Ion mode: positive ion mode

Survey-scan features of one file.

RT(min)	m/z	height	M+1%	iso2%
3.13	130.006	1.0e1	-	-
3.14	112.014	1.1e1	-	-
3.14	156.971	1.0e1	-	-
3.15	100.507	9.1e0	-	-
3.16	114.967	1.0e1	-	-
3.17	114.972	1.5e1	-	-
3.19	102.092	1.8e1	-	-
3.19	130.056	8.1e0	-	-
3.20	128.955	3.5e1	-	-
3.20	130.070	1.5e1	-	-
3.20	145.930	1.4e1	-	-
3.22	304.186	1.0e1	-	-
3.22	335.053	7.2e0	-	-
3.24	111.983	1.4e1	-	-
3.25	237.120	2.5e1	-	-
3.25	115.965	1.5e1	-	-
3.26	154.996	1.1e1	-	-
3.26	128.953	4.3e1	-	-
3.26	186.955	3.1e1	-	-
3.26	158.003	1.9e1	-	-
3.28	130.965	4.4e1	-	-
3.28	182.982	9.6e0	-	-
3.30	111.020	2.9e1	-	-
3.32	112.014	1.1e1	-	-
3.36	117.937	9.1e0	-	-
3.37	115.960	9.6e0	-	-
3.37	154.996	1.7e1	-	-
3.38	139.025	8.1e0	-	-
3.42	147.044	2.7e1	-	-
3.43	186.956	2.9e1	-	-
3.43	111.980	1.8e1	-	-
3.44	145.930	1.3e1	-	-
3.44	110.018	1.1e1	-	-
3.46	159.955	9.1e0	-	-
3.48	130.968	4.9e1	-	-
3.48	100.508	9.1e0	-	-
3.50	141.959	5.2e1	-	-
3.53	102.092	1.8e1	-	-
3.55	112.013	1.1e1	-	-
3.56	130.965	4.1e1	8	-
3.59	114.970	1.5e1	-	-
3.59	112.022	1.0e1	-	-
3.60	693.074	5.8e1	30	-
3.60	563.138	4.3e1	-	-
3.60	318.033	1.3e1	-	-
3.61	634.075	2.1e1	-	-
3.61	158.002	1.9e1	-	-
3.64	130.969	4.5e1	-	-
3.64	158.001	2.0e1	-	-
3.64	102.011	9.7e0	-	-
3.65	141.961	4.9e1	-	-
3.65	369.118	1.3e1	-	-
3.66	295.168	2.3e1	-	-
3.66	112.015	1.6e1	-	-
3.66	393.167	1.0e1	-	-
3.67	113.964	6.2e1	-	-
3.67	449.108	2.8e1	-	-
3.67	186.960	2.7e1	-	-
3.68	145.926	1.1e1	-	-
3.69	147.044	2.6e1	-	-
3.70	128.951	5.2e1	-	-
3.70	655.183	1.2e1	-	-
3.70	102.093	1.7e1	-	-
3.71	437.193	1.9e1	-	-
3.71	773.194	1.4e1	-	-
3.71	114.969	1.2e1	-	-
3.72	126.963	9.1e0	-	-
3.72	171.999	8.1e0	-	-
3.75	111.982	1.4e1	-	-
3.75	130.966	5.0e1	10	-
3.76	102.089	1.7e1	-	-
3.79	338.551	3.0e1	-	-
3.79	1183.255	1.9e1	-	-
3.79	683.057	1.5e1	-	-
3.80	1214.187	6.1e1	-	-
3.80	1215.213	5.8e1	-	-
3.80	603.128	4.8e1	-	-
3.80	681.078	4.6e1	-	-
3.80	597.145	4.4e1	-	-
3.80	1741.432	3.6e1	-	-
3.80	1216.194	3.5e1	-	-
3.80	924.640	2.2e1	-	-
3.80	610.089	1.0e1	-	-
3.80	600.601	8.1e0	-	-
3.81	318.035	2.9e1	-	-
3.81	724.051	1.6e1	36	-
3.82	406.165	4.7e1	-	-
3.82	112.016	9.1e0	-	-
3.83	156.970	8.1e0	-	-
3.84	727.210	2.6e1	-	-
3.84	100.507	1.3e1	-	-
3.86	130.968	3.5e1	-	-
3.86	115.964	9.5e0	-	-
3.86	634.059	4.6e1	-	-
3.86	409.176	2.2e1	-	-
3.86	636.053	1.4e1	-	-
3.87	600.100	2.0e1	-	-
3.88	547.143	4.7e1	-	-
3.88	422.154	3.6e1	-	-
3.88	111.018	2.7e1	-	-
3.89	568.171	2.9e1	-	-
3.89	145.929	1.5e1	-	-
3.89	342.127	8.5e0	-	-
3.90	112.009	1.2e1	-	-
3.91	186.957	2.8e1	-	-
3.91	110.014	8.1e0	-	-
3.92	1274.219	4.1e1	-	-
3.92	111.021	2.6e1	-	-
3.92	634.151	1.7e1	-	-
3.94	609.142	5.1e1	-	-
3.95	112.958	1.2e1	-	-
3.96	154.994	1.5e1	-	-
3.96	145.934	1.4e1	-	-
3.97	186.958	3.0e1	-	-
3.98	157.999	1.9e1	-	-
3.98	582.135	1.5e1	-	-
3.99	113.963	4.8e1	-	-
3.99	435.978	3.7e1	-	-
3.99	147.041	8.5e0	-	-
4.01	727.006	9.1e0	-	-
4.02	114.968	8.1e0	-	-
4.03	613.162	1.4e1	-	-
4.03	156.962	9.9e0	-	-
4.03	652.804	6.2e1	-	-
4.03	112.015	1.5e1	-	-
4.03	403.254	9.1e0	-	-
4.05	619.065	4.4e1	-	-
4.05	330.544	2.4e1	-	-
4.05	597.129	1.2e1	-	-
4.06	592.104	5.3e1	-	-
4.06	1151.273	2.2e1	-	-
4.06	588.139	2.1e1	-	-
4.06	549.158	1.9e1	-	-
4.06	603.109	1.8e1	-	-
4.07	956.123	6.1e1	87	-
4.08	665.064	4.5e1	-	-
4.08	169.979	8.1e0	-	-
4.08	1068.122	1.8e1	-	-
4.08	102.092	1.6e1	-	-
4.09	434.020	4.5e1	-	-
4.09	293.062	2.3e1	-	-
4.09	787.214	2.2e1	-	-
4.11	448.095	4.4e1	-	-
4.12	471.084	1.6e1	-	-
4.12	169.976	1.2e1	-	-
4.13	110.017	1.5e1	-	-
4.13	159.961	8.1e0	-	-
4.14	757.213	1.3e1	-	-
4.14	186.957	2.6e1	-	-
4.15	773.184	2.3e1	-	-
4.16	1182.200	3.5e1	-	-
4.16	330.557	2.6e1	-	-
4.16	610.254	1.8e1	-	-
4.16	591.609	1.6e1	-	-
4.16	901.133	8.1e0	-	-
4.16	708.047	7.5e0	-	-
4.17	664.062	2.7e1	-	-
4.17	588.138	1.3e1	-	-
4.18	117.939	1.0e1	-	-
4.20	158.004	2.4e1	-	-
4.20	154.999	1.5e1	-	-
4.20	115.961	1.5e1	-	-
4.20	112.954	8.1e0	-	-
4.21	110.019	8.1e0	-	-
4.22	111.986	1.1e1	-	-
4.24	111.981	1.0e1	-	-
4.25	130.966	4.6e1	-	-
4.26	168.066	1.8e1	-	-
4.26	102.089	1.7e1	-	-
4.26	100.508	1.0e1	-	-
4.27	112.963	8.1e0	-	-
4.29	1242.218	6.0e1	83	-
4.29	529.046	3.2e1	-	-
4.30	102.094	1.3e1	-	-
4.31	186.954	2.6e1	-	-
4.32	154.998	2.0e1	-	-
4.32	100.505	9.1e0	-	-
4.33	115.967	1.3e1	-	-
4.33	110.014	1.2e1	-	-
4.34	141.961	5.4e1	-	-
4.35	112.955	1.0e1	-	-
4.35	130.008	8.1e0	-	-
4.36	110.018	1.5e1	-	-
4.36	182.987	8.0e0	-	-
4.36	186.958	2.7e1	-	-
4.37	100.511	8.1e0	-	-
4.38	105.033	3.9e1	-	-
4.38	197.081	2.9e1	-	-
4.39	566.152	2.6e1	-	-
4.39	779.172	1.7e1	-	-
4.39	147.045	1.6e1	-	-
4.40	596.175	3.5e1	-	-
4.40	520.327	1.2e1	-	-
4.41	840.116	3.7e1	-	-
4.41	647.155	3.6e1	-	-
4.41	801.176	2.9e1	-	-
4.41	842.102	2.1e1	-	-
4.41	809.173	2.0e1	-	-
4.41	421.058	1.3e1	-	-
4.45	158.005	1.6e1	-	-
4.48	579.170	2.4e1	-	-
4.49	186.953	3.2e1	-	-
4.49	110.017	1.6e1	-	-
4.49	111.979	1.5e1	-	-
4.49	112.960	7.2e0	-	-
4.50	115.966	1.8e1	-	-
4.51	611.163	1.6e1	-	-
4.52	596.171	2.7e1	-	-
4.52	801.209	2.5e1	-	-
4.52	102.090	2.1e1	-	-
4.52	802.224	7.5e0	-	-
4.52	141.957	5.1e1	-	-
4.52	128.952	4.5e1	-	-
4.52	565.144	1.9e1	-	-
4.53	332.218	3.5e1	-	-
4.55	117.939	1.0e1	-	-
4.56	434.108	3.0e1	-	-
4.57	130.968	5.2e1	-	-
4.57	111.984	1.7e1	-	-
4.58	757.185	4.3e1	-	-
4.58	593.157	2.6e1	-	-
4.59	316.220	1.2e1	-	-
4.60	186.957	3.3e1	-	-
4.60	115.961	1.1e1	-	-
4.60	145.930	9.4e0	-	-
4.60	578.153	7.8e0	-	-
4.61	356.219	1.1e1	-	-
4.63	111.983	1.8e1	-	-
4.63	112.959	1.2e1	-	-
4.63	169.981	1.2e1	-	-
4.64	117.936	1.1e1	-	-
4.64	590.098	8.1e0	-	-
4.65	669.161	6.3e1	-	-
4.65	593.147	6.0e1	-	-
4.65	137.062	2.0e1	-	-
4.66	312.124	3.1e1	-	-
4.66	359.150	2.3e1	-	-
4.67	787.197	5.0e1	-	-
4.68	609.178	2.0e1	-	-
4.68	112.017	2.0e1	-	-
4.68	130.008	9.1e0	-	-
4.69	148.043	2.1e1	-	-
4.71	100.509	1.2e1	-	-
4.72	110.018	1.3e1	-	-
4.73	578.139	8.1e0	-	-
4.74	142.970	8.1e0	-	-
4.75	595.160	3.2e1	-	-
4.75	114.968	1.2e1	-	-
4.77	139.981	8.1e0	-	-
4.78	141.960	5.5e1	-	-
4.78	115.966	1.1e1	-	-
4.79	145.930	1.7e1	-	-
4.79	158.002	1.5e1	-	-
4.79	100.506	1.0e1	-	-
4.80	577.158	2.5e1	-	-
4.81	111.983	2.0e1	-	-
4.82	158.006	1.4e1	-	-
4.84	156.963	1.0e1	-	-
4.85	854.128	4.9e1	-	-
4.85	165.054	3.0e1	-	-
4.85	856.147	2.0e1	-	-
4.85	815.194	1.9e1	-	-
4.85	625.160	1.2e1	-	-
4.85	855.130	4.7e1	-	-
4.85	823.195	2.9e1	-	-
4.85	112.962	1.1e1	-	-
4.86	800.186	2.6e1	-	-
4.86	429.074	1.2e1	-	-
4.87	825.129	6.3e1	-	-
4.87	413.064	2.4e1	-	-
4.87	195.064	1.7e1	-	-
4.88	770.215	2.7e1	-	-
4.89	143.957	1.1e1	-	-
4.90	708.104	1.1e1	-	-
4.90	347.074	6.1e1	-	-
4.90	577.146	2.8e1	-	-
4.90	139.991	8.1e0	-	-
4.91	385.127	4.2e1	-	-
4.91	110.019	1.7e1	-	-
4.91	111.978	1.4e1	-	-
4.91	117.958	9.1e0	-	-
4.92	130.967	5.3e1	-	-
4.93	113.963	5.7e1	-	-
4.94	207.066	3.1e1	-	-
4.94	102.094	1.6e1	-	-
4.95	801.231	4.1e1	-	-
4.96	139.981	1.1e1	-	-
4.96	177.058	1.4e1	-	-
4.97	182.190	5.3e1	-	-
4.97	145.928	1.5e1	-	-
4.97	241.883	8.7e0	-	-
4.98	347.079	5.4e1	-	-
4.98	111.019	5.1e1	-	-
4.99	671.182	5.7e1	29	-
4.99	130.965	5.0e1	-	-
4.99	186.957	3.9e1	-	-
5.01	577.138	3.4e1	-	-
5.01	158.005	1.7e1	-	-
5.04	565.137	1.2e1	-	-
5.04	661.165	9.1e0	-	-
5.05	130.969	5.3e1	-	-
5.05	655.182	3.8e1	-	-
5.05	115.967	1.5e1	-	-
5.05	159.962	1.0e1	-	-
5.05	341.134	8.1e0	-	-
5.06	128.952	5.2e1	-	-
5.07	156.969	1.3e1	-	-
5.08	112.960	1.3e1	-	-
5.10	114.970	1.5e1	-	-
5.11	579.150	1.6e1	-	-
5.12	115.962	2.0e1	-	-
5.12	317.027	5.8e1	-	-
5.12	169.977	1.5e1	-	-
5.12	570.189	1.4e1	-	-
5.12	100.505	1.1e1	-	-
5.13	787.203	2.6e1	-	-
5.13	595.153	2.6e1	-	-
5.15	801.216	6.1e1	52	-
5.15	594.276	1.6e1	-	-
5.15	111.979	1.5e1	-	-
5.15	130.006	1.1e1	-	-
5.17	139.989	1.1e1	-	-
5.18	130.965	5.3e1	-	-
5.18	639.189	2.4e1	-	-
5.18	655.187	1.4e1	-	-
5.19	186.959	3.6e1	-	-
5.19	100.509	1.3e1	-	-
5.19	115.967	1.2e1	-	-
5.21	158.005	1.7e1	-	-
5.21	503.198	1.2e1	-	-
5.22	156.968	1.4e1	-	-
5.23	110.019	1.8e1	-	-
5.23	123.042	1.3e1	-	-
5.23	139.981	8.1e0	-	-
5.23	463.125	1.7e1	-	-
5.25	114.974	8.7e0	-	-
5.26	111.984	2.2e1	-	-
5.26	873.166	9.1e0	-	-
5.26	149.025	7.1e0	-	-
5.28	112.017	2.4e1	-	-
5.29	829.180	6.0e1	63	-
5.29	331.080	6.0e1	-	-
5.29	525.123	3.3e1	-	-
5.29	100.512	1.0e1	-	-
5.30	588.079	6.3e1	-	-
5.30	633.082	2.2e1	-	-
5.32	214.181	5.5e1	-	-
5.32	141.960	5.4e1	-	-
5.32	110.018	1.9e1	-	-
5.34	102.091	1.6e1	-	-
5.34	182.978	1.6e1	-	-
5.34	469.034	1.4e1	-	-
5.34	102.017	1.2e1	-	-
5.34	191.141	2.7e1	-	-
5.35	100.506	1.1e1	-	-
5.35	159.966	9.5e0	-	-
5.35	142.969	8.5e0	-	-
5.36	130.968	5.7e1	-	-
5.36	112.013	2.6e1	-	-
5.37	112.019	1.6e1	-	-
5.40	520.230	1.6e1	-	-
5.40	835.273	1.7e1	-	-
5.40	156.961	9.1e0	-	-
5.40	130.006	8.1e0	-	-
5.41	158.001	1.9e1	-	-
5.41	520.230	1.6e1	-	-
5.45	117.963	8.3e0	-	-
5.45	128.951	5.5e1	-	-
5.45	149.023	1.1e1	-	-
5.45	241.891	8.1e0	-	-
5.47	114.968	1.0e1	-	-
5.48	169.979	1.9e1	-	-
5.50	102.011	9.1e0	-	-
5.52	754.257	5.5e1	-	-
5.52	331.081	4.0e1	-	-
5.52	771.214	1.3e1	-	-
5.52	514.140	8.1e0	-	-
5.54	111.980	2.1e1	-	-
5.56	112.017	2.4e1	-	-
5.56	159.965	1.1e1	-	-
5.56	115.963	1.7e1	-	-
5.56	100.508	1.3e1	-	-
5.56	592.198	9.0e0	-	-
5.57	130.965	5.6e1	-	-
5.61	111.984	2.1e1	-	-
5.62	258.886	1.0e1	-	-
5.64	660.203	1.9e1	-	-
5.64	145.934	1.5e1	-	-
5.65	158.002	2.1e1	-	-
5.65	112.960	1.8e1	-	-
5.65	159.972	8.1e0	-	-
5.68	141.960	6.3e1	-	-
5.68	567.169	3.7e1	-	-
5.68	171.993	1.5e1	-	-
5.68	182.979	1.5e1	-	-
5.69	659.165	3.4e1	-	-
5.69	112.019	1.6e1	-	-
5.70	159.964	1.3e1	-	-
5.70	102.011	8.1e0	-	-
5.73	112.015	2.9e1	-	-
